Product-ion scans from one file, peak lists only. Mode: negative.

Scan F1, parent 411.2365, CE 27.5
m/z (Th) = 59.0126, 129.0909, 169.1224, 181.1222, 199.1335, 211.1330, 219.0998, 221.1154, 233.1157, 235.0944, 249.1111, 265.1050, 315.1945, 329.2332, 333.1920, 351.2146, 352.2171, 367.2330
rel. int. = 116, 109, 105, 78, 163, 69, 238, 400, 376, 87, 231, 108, 70, 514, 159, 999, 105, 68

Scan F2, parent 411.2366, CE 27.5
m/z (Th) = 59.0124, 61.9870, 71.0124, 99.0803, 129.0909, 169.1219, 199.1329, 211.1326, 219.0999, 221.1154, 233.1158, 249.1098, 265.1063, 315.1933, 329.2328, 333.1925, 351.2142, 352.2166
rel. int. = 82, 98, 49, 48, 61, 57, 89, 75, 205, 282, 294, 127, 61, 181, 495, 129, 999, 89

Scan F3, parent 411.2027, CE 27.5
m/z (Th) = 59.0125, 71.0126, 73.0283, 83.0128, 85.0284, 89.0232, 101.0232, 113.0233, 119.0339, 137.0966, 147.0441
rel. int. = 999, 144, 79, 31, 47, 80, 115, 77, 30, 26, 31

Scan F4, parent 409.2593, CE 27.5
m/z (Th) = 59.0126, 71.0126, 73.0280, 78.9578, 96.9685, 131.0340, 152.9949, 171.0055, 241.2172, 255.2327, 277.2172, 278.2209
rel. int. = 31, 20, 34, 694, 50, 50, 973, 23, 24, 20, 999, 107

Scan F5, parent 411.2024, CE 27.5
m/z (Th) = 59.0125, 71.0126, 72.9919, 73.0282, 83.0126, 85.0283, 89.0232, 101.0233, 113.0234, 119.0339, 125.0236, 137.0235, 137.0959, 161.0448, 169.0132, 205.0501, 291.1069, 359.0964
rel. int. = 999, 213, 24, 159, 48, 52, 60, 141, 96, 20, 51, 26, 39, 31, 28, 22, 30, 23

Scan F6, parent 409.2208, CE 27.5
m/z (Th) = 59.0124, 85.0283, 96.9589, 97.0284, 165.1277, 171.1021, 193.0838, 207.0995, 211.1336, 229.1438, 231.1008, 233.1156, 249.1091, 251.1104, 261.1112, 327.2180, 331.1898, 349.1992
rel. int. = 101, 64, 105, 84, 187, 147, 167, 147, 99, 86, 136, 999, 112, 443, 223, 459, 122, 910

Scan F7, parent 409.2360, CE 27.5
m/z (Th) = 78.9578, 96.9684, 152.9949, 171.0059, 241.2169, 255.2327, 409.2359
rel. int. = 649, 57, 999, 35, 140, 20, 105

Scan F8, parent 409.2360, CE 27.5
m/z (Th) = 78.9578, 96.9685, 152.9949, 171.0055, 255.2330, 409.2359
rel. int. = 723, 54, 999, 24, 22, 109

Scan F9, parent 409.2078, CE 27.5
m/z (Th) = 59.0125
rel. int. = 999

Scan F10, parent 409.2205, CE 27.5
m/z (Th) = 57.0333, 59.0125, 78.9578, 111.0806, 152.9942, 161.0235, 197.1176, 219.0997, 221.1157, 239.1656, 249.1103, 261.1470, 313.1783, 327.2177, 331.1892, 349.1969, 379.0828, 394.1039
rel. int. = 116, 136, 108, 115, 73, 553, 198, 660, 91, 95, 111, 999, 124, 439, 204, 927, 115, 89

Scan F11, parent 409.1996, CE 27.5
m/z (Th) = 59.0125, 61.9870, 71.0125, 73.0282, 83.0129, 85.0281, 89.0232, 101.0233, 106.0413, 113.0234, 125.0239, 134.0363, 161.0443, 161.0962, 205.0862, 277.0981, 277.1659, 409.2020
rel. int. = 999, 170, 414, 134, 118, 249, 131, 255, 153, 191, 147, 136, 118, 262, 321, 292, 248, 441

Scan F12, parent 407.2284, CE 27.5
m/z (Th) = 59.0125
rel. int. = 999

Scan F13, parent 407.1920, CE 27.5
m/z (Th) = 59.0125, 60.0157, 71.0125, 71.0488, 73.0283, 75.0075, 85.0282, 89.0232, 101.0235, 102.0550, 113.0233, 125.0233, 128.0343, 169.0133, 195.0653, 305.1613, 347.1707, 407.1924
rel. int. = 999, 22, 75, 24, 27, 26, 34, 25, 54, 21, 29, 65, 59, 69, 21, 27, 22, 30

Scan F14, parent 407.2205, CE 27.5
m/z (Th) = 78.9578, 96.9684, 152.9949, 171.0056
rel. int. = 999, 98, 872, 576

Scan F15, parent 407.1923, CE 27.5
m/z (Th) = 59.0125, 71.0124, 101.0234, 186.0556, 305.1625
rel. int. = 999, 27, 22, 33, 24

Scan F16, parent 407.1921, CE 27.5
m/z (Th) = 59.0125, 71.0125, 73.0282, 74.0236, 85.0283, 87.0074, 89.0232, 101.0232, 113.0233, 119.0343, 128.0344, 139.0756, 143.0453, 144.0486, 161.0445, 185.1176, 254.0775, 347.1715
rel. int. = 999, 174, 71, 24, 42, 26, 119, 134, 75, 70, 42, 42, 46, 28, 83, 63, 26, 54

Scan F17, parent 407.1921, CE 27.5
m/z (Th) = 59.0125, 71.0125, 73.0282, 83.0126, 85.0281, 89.0230, 101.0231, 113.0232, 161.0446, 225.1501, 245.1757
rel. int. = 999, 134, 46, 28, 58, 49, 123, 49, 56, 20, 145

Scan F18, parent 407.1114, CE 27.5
m/z (Th) = 59.0125, 87.0076, 112.9868, 125.0232, 125.0593, 133.0283, 134.0365, 135.0439, 161.0237, 162.0313, 165.0913, 178.0257, 209.0814, 210.0849, 275.0923, 371.1349
rel. int. = 87, 51, 46, 50, 25, 29, 122, 44, 29, 95, 178, 30, 999, 39, 295, 95

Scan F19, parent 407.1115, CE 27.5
m/z (Th) = 57.0332, 59.0125, 71.0126, 73.0282, 81.0332, 85.0281, 99.0440, 101.0232, 113.0232, 125.0234, 125.0594, 161.0448, 165.0913, 209.0814, 210.0846, 263.1497, 371.1343
rel. int. = 298, 242, 42, 27, 32, 25, 213, 90, 22, 101, 30, 21, 180, 999, 61, 82, 89

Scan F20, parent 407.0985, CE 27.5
m/z (Th) = 59.0125, 87.0076, 89.0384, 103.0026, 112.9869, 117.0335, 133.0285, 134.0364, 135.0443, 149.0081, 149.0447, 161.0234, 162.0313, 177.0188, 178.0264, 231.1015, 275.0926, 276.0956
rel. int. = 196, 134, 99, 61, 153, 475, 157, 323, 270, 56, 68, 40, 177, 64, 171, 55, 999, 71

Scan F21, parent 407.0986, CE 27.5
m/z (Th) = 59.0126, 87.0075, 97.0647, 103.0027, 105.0335, 109.0286, 112.9869, 133.0286, 134.0364, 135.0405, 137.0233, 139.0389, 177.0186, 178.0265, 179.0311, 231.1023, 275.0927, 276.0959
rel. int. = 168, 130, 46, 50, 43, 32, 146, 417, 966, 43, 91, 27, 199, 344, 28, 33, 999, 72

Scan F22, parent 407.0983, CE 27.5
m/z (Th) = 59.0125, 71.0126, 72.9918, 87.0076, 93.0334, 107.0128, 123.0078, 125.0234, 149.0083, 151.0028, 169.0135, 171.1021, 213.0917, 231.1025, 257.0815, 275.0927, 313.0569, 407.0991
rel. int. = 289, 129, 74, 173, 380, 101, 149, 496, 577, 132, 599, 61, 121, 269, 92, 203, 157, 999

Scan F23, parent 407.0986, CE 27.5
m/z (Th) = 59.0126, 71.0124, 72.9919, 87.0076, 103.0025, 123.0440, 149.0083, 159.0441, 172.0521, 173.0599, 187.0759, 201.0551, 202.0630, 213.0914, 215.0715, 231.1023, 245.0817, 275.0927
rel. int. = 268, 24, 123, 265, 49, 32, 999, 25, 42, 31, 282, 27, 75, 78, 37, 235, 25, 168

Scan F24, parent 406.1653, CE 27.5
m/z (Th) = 58.0284, 59.0125, 71.0125, 74.0235, 86.0235, 89.0231, 99.0551, 128.0342, 133.0683, 135.0557, 143.0452, 146.0449, 179.0452, 210.0878, 254.0779, 272.0886, 388.1546, 406.1654
rel. int. = 131, 619, 93, 261, 136, 85, 278, 696, 167, 79, 999, 129, 278, 226, 480, 491, 94, 504

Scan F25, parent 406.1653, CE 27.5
m/z (Th) = 58.0284, 59.0125, 74.0235, 86.0232, 99.0552, 101.0233, 128.0343, 133.0682, 135.0553, 143.0452, 146.0446, 179.0450, 210.0877, 254.0779, 255.0305, 272.0885, 388.1550, 406.1647
rel. int. = 88, 390, 256, 124, 237, 72, 776, 175, 87, 999, 105, 256, 195, 443, 109, 525, 102, 513

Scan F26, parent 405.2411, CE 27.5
m/z (Th) = 59.0124, 196.9312, 201.2244, 229.2563, 305.8228
rel. int. = 999, 344, 408, 474, 343

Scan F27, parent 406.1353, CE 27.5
m/z (Th) = 59.0126, 71.0126, 72.9917, 75.0074, 85.0283, 87.0076, 89.0233, 95.0129, 99.0076, 103.0026, 113.0234, 114.0549, 117.0186, 156.0657, 175.0238, 231.0514, 249.0614, 406.1355
rel. int. = 112, 158, 63, 145, 177, 51, 26, 45, 84, 40, 238, 902, 33, 464, 28, 26, 999, 483

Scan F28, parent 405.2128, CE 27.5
m/z (Th) = 59.0125, 71.0125, 73.0282, 83.0126, 85.0282, 85.0646, 89.0232, 99.0078, 101.0232, 113.0234, 119.0338, 125.0237, 155.1433, 181.1595, 199.1335, 225.1494, 363.2033, 405.2131
rel. int. = 440, 290, 87, 53, 107, 41, 138, 35, 207, 98, 53, 32, 80, 37, 181, 44, 33, 999

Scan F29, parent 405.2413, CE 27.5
m/z (Th) = 59.0125, 71.0802, 75.0075, 83.9928, 96.9589, 126.9422, 139.8494, 180.0256, 196.2272, 207.8177, 225.1176, 283.0872
rel. int. = 999, 679, 866, 248, 217, 217, 218, 231, 261, 263, 236, 665

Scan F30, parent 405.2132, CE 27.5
m/z (Th) = 59.0125, 71.0126, 73.0282, 83.0126, 85.0282, 87.0076, 89.0232, 101.0232, 113.0234, 119.0339, 131.0340, 143.0343, 161.0443, 183.1383, 201.1493, 345.1916, 363.2025, 405.2131
rel. int. = 999, 503, 692, 194, 56, 27, 149, 553, 126, 53, 42, 30, 70, 272, 63, 66, 357, 376

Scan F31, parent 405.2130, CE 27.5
m/z (Th) = 59.0126, 71.0126, 73.0282, 85.0283, 89.0232, 101.0234, 113.0234, 119.0342, 161.0446, 225.1489, 243.1137, 281.0933, 293.0924, 296.0809, 311.1039, 329.1149, 345.1919, 405.2143
rel. int. = 999, 133, 39, 61, 71, 110, 73, 30, 72, 37, 37, 65, 28, 29, 171, 32, 115, 168

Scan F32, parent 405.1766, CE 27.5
m/z (Th) = 58.0045, 59.0125, 71.0125, 72.9916, 73.0281, 85.0282, 89.0231, 95.0126, 101.0232, 113.0233, 119.0339, 161.0441, 179.0556, 181.1225, 225.1127, 226.1155, 243.1234, 405.1757
rel. int. = 42, 999, 557, 48, 49, 118, 612, 49, 272, 174, 236, 35, 61, 497, 686, 48, 93, 431

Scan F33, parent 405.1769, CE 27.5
m/z (Th) = 59.0125, 71.0125, 73.0282, 85.0283, 89.0232, 101.0233, 113.0233, 119.0338, 163.1121, 181.1227, 225.1128, 226.1160, 227.1281, 287.1503, 405.1744
rel. int. = 382, 172, 40, 58, 173, 100, 68, 54, 35, 226, 999, 69, 30, 61, 213

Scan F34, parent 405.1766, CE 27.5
m/z (Th) = 58.0045, 59.0125, 71.0125, 72.9916, 73.0281, 85.0282, 89.0231, 95.0126, 101.0232, 113.0233, 119.0339, 161.0441, 179.0556, 181.1225, 225.1127, 226.1155, 243.1234, 405.1757
rel. int. = 42, 999, 557, 48, 49, 118, 612, 49, 272, 174, 236, 35, 61, 497, 686, 48, 93, 431

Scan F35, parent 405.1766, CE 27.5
m/z (Th) = 58.0046, 59.0125, 71.0126, 72.9918, 85.0282, 89.0231, 101.0232, 113.0232, 119.0339, 163.1118, 179.0553, 181.1226, 225.1127, 226.1162, 405.1757
rel. int. = 20, 461, 274, 25, 59, 285, 116, 114, 108, 36, 23, 536, 999, 55, 93

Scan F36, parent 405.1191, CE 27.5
m/z (Th) = 59.0125, 65.0383, 71.0125, 85.0281, 91.0177, 107.0490, 108.0204, 109.0284, 135.0078, 136.0109, 137.0234, 153.0184, 154.0217, 175.0394, 177.0185, 243.0661, 297.0613, 405.1188
rel. int. = 50, 29, 25, 24, 427, 24, 32, 297, 999, 34, 38, 899, 30, 35, 32, 125, 130, 75

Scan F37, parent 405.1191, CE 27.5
m/z (Th) = 59.0125, 69.0333, 79.0175, 95.0126, 97.0283, 107.0127, 108.0209, 123.0077, 125.0234, 135.0078, 151.0028, 152.0107, 153.0185, 163.0391, 177.0186, 242.0582, 243.0652, 405.1188
rel. int. = 80, 642, 62, 53, 405, 268, 68, 102, 969, 200, 706, 75, 219, 66, 75, 999, 276, 354

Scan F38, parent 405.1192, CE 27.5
m/z (Th) = 59.0125, 65.0384, 71.0126, 85.0283, 91.0177, 107.0491, 108.0206, 109.0284, 135.0078, 136.0107, 137.0235, 153.0184, 154.0219, 175.0392, 177.0185, 243.0659, 297.0616, 405.1187
rel. int. = 37, 30, 22, 21, 430, 21, 34, 302, 999, 36, 34, 903, 32, 35, 36, 121, 112, 69

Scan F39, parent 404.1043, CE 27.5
m/z (Th) = 61.9870
rel. int. = 999

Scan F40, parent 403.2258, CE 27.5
m/z (Th) = 59.0125, 61.6803, 70.1086, 70.1128, 96.2725, 126.5027, 126.6954, 133.2189, 166.7245, 190.1462
rel. int. = 685, 267, 999, 505, 250, 244, 256, 219, 271, 251

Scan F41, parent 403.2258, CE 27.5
m/z (Th) = 59.0125, 61.6803, 70.1086, 70.1128, 96.2725, 126.5027, 126.6954, 133.2189, 166.7245, 190.1462
rel. int. = 685, 267, 999, 505, 250, 244, 256, 219, 271, 251

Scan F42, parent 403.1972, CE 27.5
m/z (Th) = 59.0125, 71.0125, 71.0489, 72.9918, 73.0283, 83.0126, 85.0283, 89.0232, 95.0126, 101.0232, 113.0233, 119.0340, 123.0804, 163.1120, 179.1434, 223.1334, 241.1443, 403.1971
rel. int. = 324, 196, 27, 21, 15, 22, 51, 110, 15, 106, 56, 39, 24, 16, 34, 200, 22, 999

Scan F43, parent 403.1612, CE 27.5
m/z (Th) = 59.0126, 71.0126, 72.9919, 85.0284, 89.0232, 99.0440, 101.0233, 113.0236, 119.0339, 125.0236, 135.1171, 161.0964, 179.1070, 180.1105, 223.0971, 224.1002, 271.1551, 403.1556
rel. int. = 514, 266, 29, 80, 276, 30, 150, 95, 130, 28, 53, 44, 477, 34, 999, 62, 85, 113

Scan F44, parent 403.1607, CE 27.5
m/z (Th) = 58.0047, 59.0126, 71.0126, 72.9918, 85.0283, 89.0232, 95.0128, 99.0441, 101.0233, 113.0233, 119.0338, 161.0961, 179.0556, 179.1070, 223.0972, 223.1339, 224.1003, 241.0510
rel. int. = 50, 905, 527, 62, 137, 615, 46, 67, 279, 182, 229, 45, 61, 467, 999, 77, 51, 60

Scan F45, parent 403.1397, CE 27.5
m/z (Th) = 50.0501, 51.9102, 59.0125, 61.9871, 77.9624, 96.9590, 99.0878, 215.1288, 239.2159
rel. int. = 24, 24, 999, 60, 24, 30, 27, 28, 30

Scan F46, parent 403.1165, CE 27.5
m/z (Th) = 57.0332, 59.0126, 71.0125, 85.0283, 89.0233, 101.0234, 113.0228, 121.0283, 125.0237, 137.0234, 153.0000, 161.0234, 229.2266, 234.2053, 269.0477, 271.1435, 275.0756, 336.2785
rel. int. = 179, 999, 353, 196, 314, 281, 112, 201, 289, 539, 187, 139, 150, 131, 135, 135, 201, 122

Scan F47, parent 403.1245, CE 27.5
m/z (Th) = 59.0125, 70.9570, 71.0126, 95.0125, 123.0077, 124.0158, 137.0232, 138.0314, 139.0391, 140.0435, 143.9710, 149.0243, 154.9974, 181.0499, 234.9304, 343.1031
rel. int. = 427, 56, 36, 46, 999, 259, 22, 500, 538, 25, 22, 24, 27, 45, 22, 92

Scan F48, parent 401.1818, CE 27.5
m/z (Th) = 59.0125, 71.0126, 73.0282, 85.0282, 89.0233, 99.0439, 131.0338, 149.0447, 165.1276, 180.0656, 207.1388, 209.1179, 225.1497, 251.1281, 269.1394, 270.1426, 289.0730, 401.1805
rel. int. = 655, 55, 28, 26, 105, 31, 34, 311, 77, 36, 112, 166, 74, 59, 999, 78, 69, 162

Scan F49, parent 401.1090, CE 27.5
m/z (Th) = 59.0126, 71.0126, 87.0440, 97.0285, 124.0157, 125.0234, 168.0055, 169.0134, 170.0172, 401.1086
rel. int. = 47, 22, 27, 21, 48, 743, 96, 999, 33, 476

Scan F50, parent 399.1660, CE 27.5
m/z (Th) = 59.0125
rel. int. = 999

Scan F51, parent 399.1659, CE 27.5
m/z (Th) = 81.0333, 125.0234, 151.0028, 151.1121, 153.0913, 193.1227, 237.1129, 238.1163
rel. int. = 80, 100, 22, 29, 53, 265, 999, 66

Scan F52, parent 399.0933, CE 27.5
m/z (Th) = 55.0176, 57.0333, 59.0125, 71.0126, 72.9919, 75.0075, 83.0126, 84.0204, 85.0282, 101.0233, 111.0076, 125.0231, 129.0183, 134.0364, 161.0445, 193.0499, 205.0348, 223.0454
rel. int. = 57, 208, 31, 63, 22, 22, 104, 26, 999, 60, 317, 26, 384, 139, 32, 82, 254, 189

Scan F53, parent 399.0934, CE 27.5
m/z (Th) = 55.0177, 57.0333, 59.0125, 71.0125, 72.9917, 73.0283, 75.0075, 83.0126, 85.0283, 101.0233, 111.0077, 125.0232, 129.0184, 134.0363, 147.0291, 193.0494, 205.0348, 223.0456
rel. int. = 41, 212, 128, 125, 41, 31, 36, 124, 999, 90, 370, 52, 317, 187, 34, 45, 321, 629

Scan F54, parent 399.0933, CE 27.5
m/z (Th) = 59.0125, 69.0332, 69.9560, 71.0124, 72.9918, 75.0073, 81.0333, 85.0281, 99.0076, 113.0232, 117.0183, 125.0234, 129.0180, 143.0341, 161.0447, 169.0133, 205.0347, 223.0456
rel. int. = 51, 52, 52, 40, 361, 94, 434, 75, 287, 70, 59, 999, 47, 149, 54, 100, 756, 239

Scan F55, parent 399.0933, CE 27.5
m/z (Th) = 57.0333, 59.0125, 71.0125, 72.9918, 75.0074, 83.0128, 85.0283, 99.0077, 101.0233, 111.0078, 125.0235, 129.0182, 134.0365, 147.0291, 193.0499, 195.0656, 205.0349, 223.0454
rel. int. = 220, 195, 132, 129, 73, 81, 999, 69, 84, 342, 219, 350, 224, 69, 137, 350, 460, 976

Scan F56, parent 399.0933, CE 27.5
m/z (Th) = 55.0176, 57.0333, 71.0125, 72.9918, 73.0282, 81.0333, 83.0126, 85.0282, 99.0076, 101.0232, 111.0076, 125.0232, 129.0183, 134.0363, 161.0444, 193.0500, 205.0347, 223.0455
rel. int. = 44, 209, 74, 52, 27, 55, 95, 999, 38, 59, 280, 128, 399, 134, 27, 68, 308, 214

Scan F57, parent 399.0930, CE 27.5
m/z (Th) = 57.0332, 71.0125, 72.9918, 75.0075, 81.0333, 83.0126, 85.0282, 99.0076, 111.0076, 113.0234, 125.0233, 129.0183, 134.0362, 143.0339, 161.0443, 193.0500, 205.0347, 223.0453
rel. int. = 110, 67, 287, 74, 343, 42, 705, 170, 157, 45, 999, 331, 132, 138, 89, 58, 962, 445

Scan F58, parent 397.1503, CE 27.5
m/z (Th) = 59.0125
rel. int. = 999

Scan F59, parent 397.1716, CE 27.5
m/z (Th) = 55.0177, 57.0333, 59.0125, 71.0126, 73.0282, 83.0126, 85.0282, 87.0077, 89.0232, 95.0128, 99.0078, 101.0232, 113.0233, 119.0338, 159.0291, 161.0447, 235.1183, 397.1708
rel. int. = 84, 64, 627, 821, 281, 214, 472, 50, 245, 48, 122, 999, 334, 95, 78, 302, 682, 279

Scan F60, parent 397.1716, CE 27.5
m/z (Th) = 55.0176, 57.0331, 59.0125, 71.0126, 72.9919, 73.0282, 83.0125, 85.0283, 89.0233, 99.0075, 101.0233, 113.0234, 119.0340, 143.0342, 159.0291, 161.0448, 235.1185, 397.1710
rel. int. = 55, 47, 460, 701, 50, 276, 183, 337, 189, 123, 999, 367, 82, 51, 66, 273, 702, 330

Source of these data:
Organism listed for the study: Indigofera bungeana
MS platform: Q Exactive
Dataset: Reference metabolome of Indigofera bungeana, several tissues, redundant spectra removed
